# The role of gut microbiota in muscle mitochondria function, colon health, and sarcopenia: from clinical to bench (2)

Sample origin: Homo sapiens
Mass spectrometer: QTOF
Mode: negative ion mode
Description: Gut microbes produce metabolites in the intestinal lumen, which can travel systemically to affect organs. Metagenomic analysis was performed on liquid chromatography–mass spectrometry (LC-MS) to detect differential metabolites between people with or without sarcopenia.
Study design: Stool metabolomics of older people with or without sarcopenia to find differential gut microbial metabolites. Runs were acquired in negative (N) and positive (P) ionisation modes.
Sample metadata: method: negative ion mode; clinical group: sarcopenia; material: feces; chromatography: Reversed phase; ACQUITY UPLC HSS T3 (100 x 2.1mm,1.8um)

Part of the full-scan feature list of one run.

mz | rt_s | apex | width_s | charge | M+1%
317.107 | 211 | 2.7e2 | 3 | - | -
367.988 | 212 | 8.3e2 | 2 | - | -
265.106 | 212 | 5.7e2 | 2 | - | -
405.962 | 212 | 5.3e2 | 2 | - | -
406.078 | 212 | 3.1e2 | 2 | - | -
197.903 | 212 | 2.9e2 | 3 | - | -
341.067 | 212 | 2.9e2 | 2 | - | -
215.092 | 213 | 7.3e2 | 4 | - | -
285.108 | 213 | 6.8e2 | 2 | - | -
195.933 | 213 | 3.7e2 | 9 | - | -
171.066 | 213 | 3.1e2 | 4 | - | -
307.083 | 213 | 2.7e2 | 3 | - | -
229.144 | 213 | 7.3e2 | 4 | - | -
227.129 | 213 | 4.2e2 | 3 | - | -
170.884 | 213 | 3.2e2 | 11 | - | -
229.107 | 213 | 3.0e2 | 3 | - | -
309.098 | 214 | 5.1e2 | 4 | - | -
310.139 | 214 | 3.4e2 | 5 | - | -
283.931 | 214 | 9.2e2 | 3 | - | -
141.056 | 214 | 7.1e2 | 3 | - | -
323.901 | 214 | 5.3e2 | 5 | - | -
287.925 | 214 | 4.3e2 | 14 | - | -
158.847 | 214 | 2.9e2 | 9 | - | -
285.928 | 215 | 1.1e3 | 6 | - | -
319.908 | 215 | 1.1e3 | 3 | - | -
321.904 | 215 | 9.0e2 | 4 | - | -
289.071 | 215 | 7.3e2 | 3 | - | -
247.155 | 215 | 4.6e2 | 5 | - | -
244.043 | 215 | 4.2e2 | 2 | - | -
303.135 | 215 | 8.1e2 | 3 | - | -
285.171 | 215 | 3.8e2 | 4 | - | -
380.108 | 215 | 3.7e2 | 2 | - | -
202.109 | 216 | 3.7e2 | 5 | - | -
220.846 | 216 | 3.3e2 | 5 | - | -
254.102 | 216 | 4.8e2 | 2 | - | -
179.841 | 216 | 3.7e2 | 16 | - | -
203.832 | 216 | 3.6e2 | 5 | - | -
89.007 | 216 | 3.4e2 | 5 | - | -
487.118 | 216 | 3.1e2 | 7 | - | -
197.903 | 216 | 2.9e2 | 6 | - | -
215.129 | 216 | 2.4e2 | 5 | - | -
237.077 | 217 | 6.3e2 | 2 | - | -
335.186 | 217 | 5.2e2 | 2 | - | -
284.124 | 217 | 4.3e2 | 6 | - | -
217.108 | 218 | 8.4e2 | 3 | - | -
345.097 | 218 | 4.6e2 | 11 | - | -
141.017 | 218 | 3.5e2 | 23 | - | -
189.858 | 218 | 3.1e2 | 8 | - | -
329.102 | 218 | 2.5e2 | 3 | - | -
121.029 | 218 | 9.9e2 | 4 | - | -
285.109 | 218 | 7.7e2 | 4 | - | -
117.020 | 218 | 4.5e2 | 20 | - | -
214.108 | 218 | 3.4e2 | 2 | - | -
324.157 | 218 | 3.1e2 | 3 | - | -
145.862 | 218 | 3.0e2 | 4 | - | -
341.066 | 219 | 6.6e2 | 5 | - | -
441.048 | 219 | 4.1e2 | 2 | - | -
319.092 | 219 | 3.4e2 | 4 | - | -
309.040 | 219 | 2.8e2 | 2 | - | -
598.355 | 219 | 8.1e2 | 3 | - | -
386.154 | 219 | 6.5e2 | 2 | - | -
406.078 | 219 | 5.8e2 | 3 | - | -
261.161 | 219 | 5.7e2 | 2 | - | -
165.056 | 220 | 1.1e3 | 3 | - | -
255.066 | 220 | 5.7e2 | 6 | - | -
314.112 | 220 | 5.0e2 | 2 | - | -
327.086 | 220 | 3.5e2 | 5 | - | -
138.056 | 220 | 3.1e2 | 2 | - | -
259.144 | 220 | 1.2e3 | 4 | - | -
351.063 | 220 | 1.1e3 | 4 | - | -
136.077 | 220 | 8.8e2 | 3 | - | -
373.092 | 220 | 6.5e2 | 4 | - | -
419.112 | 220 | 5.1e2 | 3 | - | -
477.923 | 220 | 4.9e2 | 2 | - | -
353.062 | 220 | 4.0e2 | 3 | - | -
357.121 | 221 | 1.3e3 | 3 | - | -
367.173 | 221 | 7.3e2 | 3 | - | -
413.054 | 221 | 6.0e2 | 3 | - | -
277.155 | 221 | 5.9e2 | 2 | - | -
377.070 | 221 | 4.0e2 | 2 | - | -
194.028 | 221 | 3.3e2 | 2 | - | -
249.040 | 221 | 3.9e2 | 3 | - | -
393.893 | 221 | 3.8e2 | 15 | - | -
437.934 | 221 | 3.4e2 | 2 | - | -
304.104 | 222 | 8.1e2 | 3 | - | -
475.916 | 222 | 5.0e2 | 4 | - | -
263.090 | 222 | 1.0e3 | 3 | - | -
361.057 | 222 | 3.7e2 | 2 | - | -
184.098 | 223 | 4.3e2 | 2 | - | -
495.130 | 223 | 2.5e2 | 2 | - | -
205.052 | 223 | 5.3e2 | 6 | - | -
297.098 | 224 | 7.5e2 | 5 | - | -
426.186 | 224 | 7.4e2 | 3 | - | -
115.077 | 224 | 6.4e2 | 4 | - | -
564.264 | 224 | 5.7e2 | 3 | - | -
119.037 | 224 | 3.4e2 | 13 | - | -
179.841 | 224 | 3.0e2 | 3 | - | -
349.165 | 225 | 6.9e2 | 3 | - | -
99.082 | 225 | 5.8e2 | 31 | - | -
259.816 | 225 | 8.3e2 | 21 | - | -
